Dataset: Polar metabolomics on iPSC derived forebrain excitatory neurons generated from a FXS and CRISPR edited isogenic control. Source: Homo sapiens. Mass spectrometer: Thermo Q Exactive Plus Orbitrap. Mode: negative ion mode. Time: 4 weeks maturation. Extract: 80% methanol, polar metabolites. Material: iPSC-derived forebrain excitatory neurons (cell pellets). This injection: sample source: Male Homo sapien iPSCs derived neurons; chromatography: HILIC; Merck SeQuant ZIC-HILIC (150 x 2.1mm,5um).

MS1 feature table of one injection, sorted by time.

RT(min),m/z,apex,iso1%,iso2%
13.91,151.075,4.4e4,-,-
13.91,131.060,4.4e4,-,-
13.91,214.109,4.2e4,-,-
13.91,122.054,3.7e4,-,-
13.91,215.105,3.6e4,-,-
13.91,188.082,3.4e4,-,-
13.91,211.062,3.3e4,-,-
13.91,106.048,3.3e4,-,-
13.93,218.104,6.4e4,-,-
13.93,121.059,4.7e4,-,-
13.98,200.173,3.6e4,-,-
13.98,96.044,3.4e4,-,-
14.03,117.020,1.1e5,-,-
14.03,145.097,3.7e4,-,-
14.05,185.118,3.2e4,-,-
14.08,187.098,4.2e4,-,-
14.08,165.018,3.7e4,-,-
14.10,188.082,4.0e4,-,-
14.10,95.060,3.4e4,-,-
14.13,231.100,4.4e4,-,-
14.13,240.100,3.8e4,-,-
14.13,181.072,3.6e4,-,-
14.13,154.946,3.5e4,-,-
14.13,211.098,3.3e4,-,-
14.17,198.936,3.7e4,-,-
14.20,74.992,1.1e5,-,-
14.20,103.039,3.3e4,-,-
14.22,121.059,4.3e4,-,-
14.22,92.013,3.8e4,-,-
14.25,215.057,6.0e4,-,-
14.25,141.020,5.7e4,-,-
14.25,221.068,4.8e4,-,-
14.25,188.046,4.7e4,-,-
14.25,131.060,4.0e4,-,-
14.25,214.109,3.7e4,-,-
14.25,139.061,3.4e4,-,-
14.30,117.020,1.8e5,-,-
14.30,122.054,4.4e4,-,-
14.30,139.014,4.2e4,-,-
14.30,137.071,4.0e4,-,-
14.30,107.060,3.9e4,-,-
14.30,196.935,3.4e4,-,-
14.30,163.039,3.3e4,-,-
14.32,130.929,4.3e4,-,-
14.32,200.173,3.7e4,-,-
14.37,163.050,4.9e4,-,-
14.37,217.084,4.3e4,-,-
14.37,264.909,3.3e4,-,-
14.39,117.020,2.4e5,-,-
14.39,118.004,1.3e5,-,-
14.39,185.046,1.1e5,-,-
14.39,146.046,8.4e4,-,-
14.39,176.065,5.8e4,-,-
14.39,165.066,4.5e4,-,-
14.39,195.067,3.8e4,-,-
14.39,91.039,3.8e4,-,-
14.39,93.019,3.6e4,-,-
14.39,190.081,3.5e4,-,-
14.42,201.089,6.6e4,-,-
14.42,170.072,4.4e4,-,-
14.42,187.098,4.2e4,-,-
14.42,122.054,4.2e4,-,-
14.42,214.109,4.2e4,-,-
14.42,151.075,4.0e4,-,-
14.44,143.035,1.2e5,-,-
14.44,237.089,1.1e5,-,-
14.44,212.057,9.7e4,-,-
14.44,180.077,9.4e4,-,-
14.44,267.100,7.9e4,-,-
14.44,282.111,6.3e4,-,-
14.44,137.054,5.9e4,-,-
14.44,252.100,5.9e4,-,-
14.44,164.057,5.9e4,-,-
14.44,222.078,5.1e4,-,-
14.44,141.020,4.9e4,-,-
14.44,92.032,4.6e4,-,-
14.44,171.030,4.6e4,-,-
14.44,92.013,4.6e4,-,-
14.44,224.057,4.6e4,-,-
14.44,211.062,4.6e4,-,-
14.44,130.050,4.5e4,-,-
14.44,192.089,4.4e4,-,-
14.44,149.082,4.3e4,-,-
14.44,253.121,4.3e4,-,-
14.44,72.008,4.1e4,-,-
14.44,131.060,4.0e4,-,-
14.44,188.065,3.9e4,-,-
14.44,235.083,3.8e4,-,-
14.44,248.079,3.7e4,-,-
14.44,199.133,3.7e4,-,-
14.44,202.062,3.6e4,-,-
14.44,226.085,3.5e4,-,-
14.44,199.081,3.4e4,-,-
14.49,74.992,1.3e5,-,-
14.49,117.020,1.1e5,-,-
14.51,136.039,3.4e4,-,-
14.56,111.008,3.6e4,-,-
14.59,220.084,7.1e4,-,-
14.59,227.105,5.9e4,-,-
14.59,127.014,5.4e4,-,-
